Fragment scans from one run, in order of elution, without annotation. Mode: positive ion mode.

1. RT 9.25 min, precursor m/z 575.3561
S [over 50%]:
575.3531
M [15 to 50%]:
573.4343, 516.3409, 515.3323, 463.2296, 403.2066, 291.0898, 251.0900, 233.0848, 205.0843, 203.1856
W [up to 15%]:
573.4949, 520.3615, 478.3260, 461.2796, 419.3182, 376.2201, 374.4409, 307.1596, 295.1213, 269.1189, 253.1193, 252.0911, 242.8355, 223.1002, 189.0927, 187.1270, 95.0823

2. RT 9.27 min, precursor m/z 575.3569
S [over 50%]:
575.3588
M [15 to 50%]:
573.4105, 572.3842, 516.3325, 515.3356, 463.2331, 461.3032, 403.2175, 366.1904, 252.0998, 251.0931, 233.0802, 229.0572, 153.0895, 120.9675, 99.0819
W [up to 15%]:
522.2773, 513.3323, 462.2877, 460.2903, 404.1971, 352.1058, 348.1371, 269.1453, 269.1004, 252.1482, 223.0993, 177.0896

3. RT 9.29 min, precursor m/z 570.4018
S [over 50%]:
251.0921
M [15 to 50%]:
407.2469, 269.1015, 252.0980, 233.0850, 225.1173, 205.0847
W [up to 15%]:
488.3010, 460.2632, 419.3067, 309.1456, 289.1862, 283.2773, 282.2679, 261.1892, 223.0966, 207.1028, 204.2300, 198.9579, 196.0970, 190.0921, 189.0889, 188.0809, 178.0836, 178.0544, 159.0778, 127.0324, 94.0463

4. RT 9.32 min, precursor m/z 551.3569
S [over 50%]:
551.3583, 549.3402, 185.0812
M [15 to 50%]:
489.3155, 439.2264, 437.2185, 411.3831, 269.1013, 251.0942, 250.1522, 225.0756
W [up to 15%]:
489.3499, 380.3889, 379.2054, 318.2395, 267.0918, 251.1520, 234.0849, 208.1328, 207.0951, 205.0925, 187.0802, 186.0833, 184.1266, 179.0709, 167.0908, 166.0953, 121.1011

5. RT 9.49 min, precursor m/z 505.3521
S [over 50%]:
505.3514
M [15 to 50%]:
503.3380, 393.2266, 281.0950
W [up to 15%]:
446.4422, 445.4600, 408.3043, 395.2202, 394.2329, 392.2068, 366.3238, 313.1745, 298.3372, 279.0860, 272.9844, 238.0705, 228.1257, 226.1096, 218.1463, 214.1193, 213.1111, 195.1712, 195.1018, 152.0779, 131.1201, 123.1131, 107.0460, 95.0825

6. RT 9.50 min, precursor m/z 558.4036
S [over 50%]:
197.0807
M [15 to 50%]:
241.0681, 239.0520, 198.0842, 195.0618, 179.0663, 169.0865, 169.0470, 153.0871, 151.0916, 151.0720
W [up to 15%]:
337.2783, 312.1482, 283.1607, 265.1751, 261.2118, 255.1178, 223.0605, 221.0462, 215.0877, 193.8128, 180.0766, 161.0664, 155.0698, 145.1046, 133.0621, 100.0638, 93.0694

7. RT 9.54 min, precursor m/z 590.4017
S [over 50%]:
590.4011
M [15 to 50%]:
479.2700, 478.2782
W [up to 15%]:
587.5457, 587.4553, 569.3989, 536.3715, 530.3301, 473.2679, 423.1941, 367.1632, 366.1710, 311.3137, 304.1951, 292.1885, 261.1534, 253.0726, 250.1192, 248.1582, 240.1110, 236.0623, 223.1389, 222.1057, 209.0818, 191.0687, 182.0524, 181.0490, 162.0581

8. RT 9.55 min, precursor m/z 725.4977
S [over 50%]:
346.1661
M [15 to 50%]:
476.3028, 421.2370, 420.2413, 366.1938, 364.1749, 348.1724, 347.1685, 337.2762, 328.1556, 324.1839, 318.1697, 306.1713, 300.1620, 282.1522, 277.1513, 272.1590, 260.1636, 185.0771, 184.0740
W [up to 15%]:
585.5204, 402.2326, 379.2296, 361.2755, 310.1430, 261.1438, 254.1467, 198.1201

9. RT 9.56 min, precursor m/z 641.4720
S [over 50%]:
320.1499, 280.1543, 234.1495
M [15 to 50%]:
584.3932, 376.2111, 321.1546, 302.1406, 283.1191, 281.1600, 274.1420, 263.1488, 262.1431, 256.1364, 246.1507, 241.1063, 235.1507, 223.0951, 207.1394
W [up to 15%]:
532.2894, 340.1771, 299.1614, 298.1575, 292.1534, 278.1357, 275.1503, 257.1340, 228.1352, 101.0665

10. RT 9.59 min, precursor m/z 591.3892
S [over 50%]:
591.3890
M [15 to 50%]:
479.2636
W [up to 15%]:
589.1916, 507.3847, 480.2678, 478.2785, 477.3029, 461.2522, 435.1945, 413.2975, 408.8062, 367.1367, 353.2368, 327.3368, 311.0777, 279.0773, 264.2714, 259.9120, 251.1375, 209.0676, 193.1933, 184.8851, 182.0553, 164.0773, 129.1020, 95.0824, 84.9635, 65.9314

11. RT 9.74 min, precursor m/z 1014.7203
S [over 50%]:
560.3949
M [15 to 50%]:
562.3978, 561.3954
W [up to 15%]:
868.5062, 811.5923, 792.6485, 578.2747, 564.3519, 563.3585, 559.3758, 558.8701, 558.3736, 555.4182, 516.2158, 515.2768, 478.3190, 477.3207, 477.2369, 475.3281, 465.2454, 405.2203, 388.2397, 378.2003, 371.2319, 236.1303, 184.0721, 171.0611, 87.0372

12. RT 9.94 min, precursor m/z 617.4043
S [over 50%]:
617.4041
M [15 to 50%]:
505.2734, 393.1534
W [up to 15%]:
615.5781, 615.4764, 589.1478, 535.3317, 510.3080, 506.2817, 506.0018, 505.3318, 505.2062, 490.3275, 375.1390, 335.2621, 285.2376, 282.0900, 278.1415, 259.1529, 251.2807, 234.0875, 215.1616, 215.1411, 184.0723, 133.0642, 127.1107, 121.1030, 79.0506

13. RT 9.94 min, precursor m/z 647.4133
S [over 50%]:
647.4149
M [15 to 50%]:
645.5520, 645.4792, 589.4113, 588.3989, 587.3892, 538.3460, 475.3157, 475.2606, 299.1476, 282.1456, 281.1390, 263.1292, 235.1344, 95.0804
W [up to 15%]:
536.2995, 535.2849, 476.2763, 431.3627, 335.2148, 320.2278, 217.1255, 209.0963, 200.0245, 184.0723, 144.0694, 121.0992, 100.1134

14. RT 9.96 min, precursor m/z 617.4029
S [over 50%]:
617.4036
M [15 to 50%]:
505.2795
W [up to 15%]:
615.6006, 615.4846, 574.3667, 506.2835, 501.4022, 449.2221, 401.2571, 395.8047, 395.1611, 394.1631, 393.2146, 393.1560, 318.3524, 294.1013, 281.0931, 264.2724, 261.1793, 213.1137, 203.0129, 179.0662, 171.1152, 161.1368, 155.1129, 124.0809, 101.0564, 95.0824

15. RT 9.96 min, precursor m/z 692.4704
S [over 50%]:
692.4731
M [15 to 50%]:
633.4547, 632.4456, 610.4697, 184.0731
W [up to 15%]:
690.5330, 690.0346, 689.5090, 688.6088, 634.4650, 611.4523, 581.3495, 580.3438, 577.5677, 520.3323, 498.3385, 450.2799, 386.2222, 373.2151, 366.1536, 362.1605, 284.1485, 268.2783, 234.0997, 228.0842, 185.0757, 161.1292, 101.0684

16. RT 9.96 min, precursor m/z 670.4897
S [over 50%]:
610.4668, 279.0871
M [15 to 50%]:
611.4686, 499.3474, 498.3427, 434.3238, 414.2828, 409.2195, 396.2765, 386.2156, 353.1875, 353.1550, 313.1671, 312.2165, 302.1595, 297.0968, 284.1484, 280.1021, 264.2681, 261.0778, 252.2711, 238.1609, 236.0981, 235.1015, 228.0866, 215.0651, 211.0602, 98.0564

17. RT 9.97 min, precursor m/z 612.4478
S [over 50%]:
279.0870, 261.0764, 235.0961
M [15 to 50%]:
280.0921, 233.0803, 207.1013, 192.1006
W [up to 15%]:
445.3083, 379.1989, 354.1675, 353.1573, 270.0982, 252.0946, 250.2577, 236.0936, 233.1244, 220.0880, 217.0844, 216.8970, 211.1045, 191.1292, 185.0553, 160.8417, 133.1032, 121.0637, 109.1004, 89.0556, 84.0624

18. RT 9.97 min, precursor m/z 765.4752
S [over 50%]:
184.0739
M [15 to 50%]:
185.0763
W [up to 15%]:
765.4771, 763.6483, 763.5963, 763.4661, 762.5945, 762.4898, 761.5883, 761.4911, 758.5776, 709.5073, 705.4620, 704.4410, 628.5497, 627.5388, 603.5347, 379.1785, 339.1748, 283.1156, 259.1096, 186.0783, 164.0078, 146.9799, 124.9968, 120.9627, 104.1059, 98.9822

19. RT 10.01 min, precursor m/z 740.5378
S [over 50%]:
663.4954, 603.5338
M [15 to 50%]:
551.3713, 184.0761
W [up to 15%]:
737.5826, 685.4786, 683.5049, 665.5061, 664.4975, 604.5267, 603.6064, 601.5186, 600.5047, 599.5019, 552.3909, 533.3616, 509.3196, 468.3224, 421.2337, 407.2852, 362.2751, 337.1762, 277.1591, 263.2343, 166.0872, 164.0081, 116.0734, 95.0827

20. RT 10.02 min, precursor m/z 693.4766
S [over 50%]:
693.4727, 691.4476, 632.4568, 610.4619, 580.3470, 550.5094, 184.0750
M [15 to 50%]:
633.4541, 581.3555, 572.4865, 550.9852, 511.3277, 487.3696, 409.2482, 389.3376, 367.1410, 360.3230, 353.2030, 348.2333, 322.1337, 306.1989, 284.8147, 282.2856, 242.0710, 208.0713, 185.1581, 124.0920, 117.1113

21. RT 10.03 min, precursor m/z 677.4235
S [over 50%]:
677.4243, 239.0913
M [15 to 50%]:
675.4651, 674.4714, 617.4014, 279.0853, 261.0740
W [up to 15%]:
619.4203, 618.3961, 565.2950, 505.2792, 355.1691, 313.1647, 297.0987, 291.2919, 289.1469, 281.0980, 280.0904, 269.1024, 258.1009, 257.1015, 251.0931, 238.0796, 237.0739, 235.1004, 233.0802, 221.0827, 193.0855

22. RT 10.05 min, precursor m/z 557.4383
S [over 50%]:
557.4398
W [up to 15%]:
555.4958, 555.4078, 554.4000, 528.0884, 519.2592, 492.3796, 475.3232, 427.4280, 399.2796, 389.1799, 373.2679, 363.1714, 359.0315, 342.2565, 276.1123, 237.1137, 231.0947, 213.0871, 205.1536, 195.0816, 189.0978, 187.0614, 109.9214, 109.1018, 101.0722, 97.0990, 97.0598

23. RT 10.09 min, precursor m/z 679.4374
S [over 50%]:
679.4364, 677.4255, 239.0930
M [15 to 50%]:
617.3977, 354.1631, 308.1563, 279.0859, 233.0782, 193.0849
W [up to 15%]:
675.9138, 619.4127, 507.2910, 427.3911, 353.1669, 336.3286, 335.2286, 313.1664, 297.1001, 255.0947, 251.0881, 240.1414, 222.0945, 215.0694, 210.0858, 132.0957, 123.0774, 122.1068, 111.0624

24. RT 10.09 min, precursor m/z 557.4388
S [over 50%]:
557.4377
M [15 to 50%]:
496.3467, 236.2391, 231.1019, 89.0629
W [up to 15%]:
555.5684, 555.3649, 554.5581, 554.4142, 541.4327, 536.3383, 530.8420, 448.2668, 442.4303, 441.3146, 421.7920, 405.1919, 360.2681, 342.2345, 341.0147, 279.1629, 254.1530, 233.1876, 213.0959, 207.1372, 206.1143, 177.1134, 133.0845

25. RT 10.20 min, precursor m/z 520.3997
S [over 50%]:
250.1439
M [15 to 50%]:
520.3984, 296.1504, 278.1370
W [up to 15%]:
459.3686, 408.2777, 306.9120, 295.1245, 280.1528, 251.1460, 250.0216, 237.1202, 232.1340, 211.1054, 209.1186, 208.1335, 193.1128, 192.1176, 191.1081, 190.1258, 181.1202, 176.1123, 173.1503, 173.0981, 163.1147, 149.0960, 132.0937, 66.0088

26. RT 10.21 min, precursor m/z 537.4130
S [over 50%]:
537.4100
M [15 to 50%]:
535.3922, 282.2787
W [up to 15%]:
534.3702, 523.4990, 504.4145, 477.4410, 416.3274, 383.3593, 360.9667, 360.3967, 351.2403, 339.0503, 319.2925, 299.3281, 292.2324, 264.2710, 250.2133, 237.1629, 215.1788, 215.1263, 213.1280, 210.0543, 190.1245, 180.1449, 177.0939, 127.1150, 123.1106

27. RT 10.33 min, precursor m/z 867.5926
S [over 50%]:
390.1898, 372.1815
M [15 to 50%]:
865.5519, 810.5773, 791.6639, 791.5883, 637.4220, 506.2761, 502.3101, 450.2198, 447.2549, 446.2595, 432.2014, 408.1988, 391.1961, 326.1779, 184.0728
W [up to 15%]:
812.5061, 640.9122, 606.4100, 507.2777, 373.1812, 367.2632, 349.1646, 327.1740, 319.2180, 227.9090, 101.0727

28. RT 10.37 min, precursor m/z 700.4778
S [over 50%]:
700.4762
M [15 to 50%]:
640.4545, 320.1505
W [up to 15%]:
698.4650, 697.5040, 642.4567, 641.4492, 588.3527, 561.5209, 529.3428, 528.3312, 394.2149, 376.2098, 339.2903, 339.1807, 321.1512, 302.1406, 292.1517, 274.1424, 265.1080, 261.1103, 256.1292, 247.0930, 219.1217, 184.0717, 178.1257, 124.0831, 117.0983

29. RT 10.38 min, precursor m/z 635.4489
S [over 50%]:
635.4489, 633.4347
M [15 to 50%]:
521.3133, 409.1838, 264.2712, 262.2540
W [up to 15%]:
632.6125, 618.6351, 523.3273, 520.3433, 426.4061, 420.2386, 379.8143, 363.1797, 336.2526, 317.2253, 297.0641, 295.9209, 287.2048, 283.2601, 269.1710, 249.0452, 166.0641, 156.1494, 123.0886, 121.0614, 116.0916, 115.0743

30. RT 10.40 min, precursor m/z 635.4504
S [over 50%]:
635.4468, 633.4301
M [15 to 50%]:
632.6473, 632.6106, 523.3318, 521.3190, 505.3179, 504.3124, 503.3041, 307.1733, 265.2748, 264.2665, 175.1298, 173.1519, 138.1005, 105.0742, 94.0770
W [up to 15%]:
521.2684, 429.2799, 363.2553, 363.1782, 311.2895, 295.1451, 279.2894, 267.0836, 266.1270, 167.0671, 137.1258

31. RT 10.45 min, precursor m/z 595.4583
S [over 50%]:
595.4548
M [15 to 50%]:
593.4057, 313.2034, 282.1333, 264.1237, 263.1151, 262.1059, 220.0947, 101.0690
W [up to 15%]:
593.4396, 592.5876, 527.8791, 304.1256, 301.2758, 281.1396, 246.1082, 216.1013, 165.1304, 150.0984, 148.0597, 147.1178, 123.0467, 118.0878, 108.0497, 107.1074, 99.1015, 96.0929, 87.0391

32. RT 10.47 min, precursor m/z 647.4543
S [over 50%]:
647.4510
M [15 to 50%]:
535.3253
W [up to 15%]:
593.4783, 547.3874, 536.3243, 520.3639, 503.4141, 491.3532, 448.2701, 424.2537, 424.2005, 423.1961, 346.2692, 335.2250, 311.0773, 290.3530, 283.2919, 282.2807, 276.1987, 264.2679, 262.2563, 253.0738, 237.0681, 225.0760, 219.2187, 213.0091, 201.0998, 198.1200

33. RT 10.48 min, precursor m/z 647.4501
S [over 50%]:
647.4492
M [15 to 50%]:
535.3254
W [up to 15%]:
645.4863, 644.6079, 564.8871, 554.4335, 538.3418, 537.3273, 536.3275, 534.3444, 531.6855, 517.3146, 503.3620, 487.7553, 424.2057, 405.1915, 359.7932, 358.3279, 325.2017, 324.2310, 264.2678, 255.0808, 254.0747, 253.0713, 207.0670, 198.9714, 181.0526, 153.0474

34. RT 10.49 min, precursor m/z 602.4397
S [over 50%]:
225.0769
M [15 to 50%]:
602.4406, 600.4304, 545.3795, 489.3083, 484.3896, 433.2552, 432.3123, 421.2332, 419.2854, 300.1899, 207.0632, 193.1181, 179.0694
W [up to 15%]:
600.6235, 419.1266, 377.2037, 323.1295, 304.1151, 255.1013, 227.0905, 223.1268, 217.1486, 209.0960, 208.0768, 178.0831, 177.0883, 151.0350

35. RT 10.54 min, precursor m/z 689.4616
S [over 50%]:
689.4610
M [15 to 50%]:
687.4755, 686.4456, 520.3765, 309.1376, 279.0806, 251.0981, 209.0762, 101.0665
W [up to 15%]:
629.4708, 620.5287, 620.4099, 611.3253, 580.3325, 514.3124, 374.3528, 362.2185, 316.1538, 310.3086, 301.9874, 270.1179, 249.1113, 239.2403, 212.1080, 184.0682, 109.0730, 98.0989, 70.0719

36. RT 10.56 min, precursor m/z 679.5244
S [over 50%]:
391.2611
M [15 to 50%]:
679.5184, 676.4235, 675.5271, 522.3943, 521.3951, 483.3399, 466.3302, 465.3358, 437.3264, 409.2684, 392.2659, 391.3019, 297.1463, 288.1285, 279.1295
W [up to 15%]:
595.4670, 551.3313, 549.1354, 467.3300, 419.3425, 327.1297, 321.1460, 308.2137, 233.1272, 210.1437, 157.0822, 143.1307

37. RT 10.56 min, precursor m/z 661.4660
S [over 50%]:
661.4653
M [15 to 50%]:
490.3579, 264.2739
W [up to 15%]:
659.6299, 659.4419, 658.6199, 591.4930, 553.3530, 525.3520, 519.3513, 508.3588, 491.2959, 489.3557, 488.3791, 467.3687, 407.2411, 406.2354, 397.2372, 382.4026, 377.2038, 309.2114, 283.2668, 275.1986, 259.2455, 242.2871, 231.8300, 205.0941, 125.0904

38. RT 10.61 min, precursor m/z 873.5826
S [over 50%]:
873.5837
M [15 to 50%]:
871.7158, 869.7003, 815.5634, 813.5627, 811.6028, 806.5612, 804.5482, 793.5743, 792.5886, 791.5699, 749.5394, 702.5243, 689.6394, 659.5156, 646.4866, 626.5274, 509.3302, 421.2547, 411.1853, 351.2561, 282.2145, 268.0030, 184.0716, 135.0784, 118.0794, 83.0830, 53.9212

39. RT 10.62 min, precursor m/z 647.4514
S [over 50%]:
647.4586, 645.4688
M [15 to 50%]:
535.3245, 389.2308, 323.2929, 313.2715
W [up to 15%]:
645.6138, 537.3362, 536.3238, 518.3143, 442.3310, 425.2292, 423.1985, 418.2691, 334.2127, 333.2031, 282.2844, 262.2480, 252.2649, 233.2307, 201.7602, 200.1202, 181.0482, 143.0809, 132.9863, 121.0943, 117.0877, 95.0863

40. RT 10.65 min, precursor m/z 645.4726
S [over 50%]:
645.4713
M [15 to 50%]:
536.3302, 253.0724
W [up to 15%]:
642.5004, 535.3247, 534.3490, 517.3055, 389.2289, 355.8199, 333.2080, 323.2960, 305.2854, 289.1661, 277.1830, 254.0808, 246.2648, 235.0654, 218.8692, 213.1635, 209.0817, 191.0715, 181.0480, 166.0517, 163.0809, 146.1722, 141.1049, 121.1033, 89.0577

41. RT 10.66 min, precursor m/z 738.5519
S [over 50%]:
738.5522
M [15 to 50%]:
184.0739
W [up to 15%]:
736.5659, 735.5628, 735.5051, 735.4399, 734.5075, 697.4778, 697.2292, 671.4904, 603.5269, 439.3476, 353.1402, 348.1469, 304.1507, 254.0713, 253.0744, 243.1738, 210.1126, 207.0923, 186.0712, 181.0618, 164.0102, 134.9376, 121.0945, 113.1296, 95.0864, 89.0614

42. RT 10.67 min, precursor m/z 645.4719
S [over 50%]:
645.4725
M [15 to 50%]:
643.5271, 335.2661, 333.2052, 323.2932, 313.2800, 264.2688, 253.0750, 235.0604, 163.0732, 157.1249
W [up to 15%]:
535.3211, 488.3449, 389.2950, 378.2245, 369.2629, 360.3447, 337.2308, 325.2813, 324.2920, 314.8406, 280.2842, 272.0819, 262.2531, 254.0711, 253.1151, 115.1556, 97.0758

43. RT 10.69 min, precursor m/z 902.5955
S [over 50%]:
902.5954
M [15 to 50%]:
900.5898, 899.5978, 845.5470, 842.5746, 738.5575, 479.2675, 463.2501, 423.1973, 349.1263, 345.2278
W [up to 15%]:
900.6765, 838.9341, 770.4661, 415.2579, 406.1938, 405.1865, 367.1393, 349.1985, 305.9938, 303.1235, 280.8300, 268.0082, 264.9482, 204.1332, 139.1352, 139.0391, 118.0814

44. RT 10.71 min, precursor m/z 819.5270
S [over 50%]:
819.5287
M [15 to 50%]:
817.5618, 816.5619, 760.5010, 638.6806, 620.4712, 374.1627, 362.1730, 323.1335, 277.2339, 211.0901, 184.0744, 146.9837
W [up to 15%]:
817.7551, 754.5045, 501.4112, 478.2630, 464.3119, 453.2486, 379.1796, 352.9006, 351.2557, 283.1159, 277.2042, 237.1204, 177.1138, 177.0768, 97.0992

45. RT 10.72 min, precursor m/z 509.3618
S [over 50%]:
509.3633
M [15 to 50%]:
397.2361
W [up to 15%]:
507.4705, 470.3414, 469.3363, 449.3242, 448.3893, 426.2636, 426.2020, 400.0404, 398.2350, 357.2074, 356.1955, 353.2823, 353.2561, 353.1702, 323.1591, 318.7823, 286.1092, 285.1091, 283.2709, 279.9518, 256.2655, 234.9921, 216.9824, 190.0922, 179.1890, 142.1222

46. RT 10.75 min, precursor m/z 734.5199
S [over 50%]:
734.5140, 184.0719
M [15 to 50%]:
181.0460
W [up to 15%]:
732.6165, 673.7006, 673.4825, 620.5244, 619.5286, 591.5169, 576.4987, 561.3458, 556.0928, 456.3327, 405.2411, 396.1768, 353.2655, 348.1460, 345.2096, 330.1356, 323.1138, 308.3072, 305.1010, 304.1712, 253.0644, 249.0706, 185.0708, 133.0849, 125.0084

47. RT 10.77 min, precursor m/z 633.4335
S [over 50%]:
633.4334, 521.3095
M [15 to 50%]:
409.1843, 264.2706, 253.1051
W [up to 15%]:
631.6184, 630.5369, 525.3019, 523.3328, 522.3062, 493.3204, 462.4244, 412.0475, 376.2547, 332.1788, 314.1349, 282.2784, 264.1656, 247.2435, 233.0271, 231.2130, 211.0553, 205.1966, 205.1197, 171.0943, 165.0921, 151.0718, 121.0636

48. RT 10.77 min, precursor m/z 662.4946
S [over 50%]:
662.4973
M [15 to 50%]:
660.6422, 660.4714, 553.3574, 552.3500, 550.3697, 252.2664, 124.0853
W [up to 15%]:
618.6232, 616.3826, 558.0342, 548.3534, 508.3875, 504.3707, 460.0764, 448.3543, 421.2579, 396.2514, 372.2285, 331.2014, 317.1934, 293.1916, 290.2074, 278.2872, 265.2619, 253.1747, 235.1500, 125.0882

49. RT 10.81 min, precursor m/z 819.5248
S [over 50%]:
819.5236
M [15 to 50%]:
817.5638, 816.5626, 759.5038, 323.1142, 305.1010, 283.1188, 184.0729
W [up to 15%]:
817.6791, 815.5665, 762.5148, 761.5116, 760.5116, 699.4868, 646.4158, 379.1751, 362.1596, 343.1412, 325.1248, 324.1165, 321.2946, 320.1500, 293.1714, 277.1064, 265.1094, 261.1186, 213.0937, 146.9814

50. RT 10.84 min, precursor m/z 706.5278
S [over 50%]:
706.5266
M [15 to 50%]:
704.5275, 703.5054, 702.5093, 605.5504, 595.4013, 594.4056, 490.3637, 436.2864, 393.2667, 352.1361, 326.1642, 326.0781, 195.1408
W [up to 15%]:
703.7372, 688.5150, 573.2109, 567.1401, 536.4879, 483.2893, 447.4091, 358.3065, 330.1288, 308.3355, 250.9725, 167.0882, 101.1066, 96.0562

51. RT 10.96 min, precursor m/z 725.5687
S [over 50%]:
353.1617, 297.0993, 279.0876
M [15 to 50%]:
667.5383, 666.5329, 539.3633, 512.3602, 409.2269, 392.2095, 336.1449
W [up to 15%]:
596.4193, 595.4234, 554.4093, 522.3460, 466.2789, 465.2921, 427.2390, 400.2319, 381.2228, 354.1670, 335.1493, 317.1404, 308.1562, 261.0757, 251.0929, 243.0647, 237.0786, 235.0944

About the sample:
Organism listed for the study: Homo sapiens
Mass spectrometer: maXis
Study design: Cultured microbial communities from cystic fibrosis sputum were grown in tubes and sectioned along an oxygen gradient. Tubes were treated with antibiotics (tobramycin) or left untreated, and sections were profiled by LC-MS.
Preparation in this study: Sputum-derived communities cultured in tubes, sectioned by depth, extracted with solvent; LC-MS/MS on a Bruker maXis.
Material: sputum culture section
Study: 3D WinCF Tubes
MassIVE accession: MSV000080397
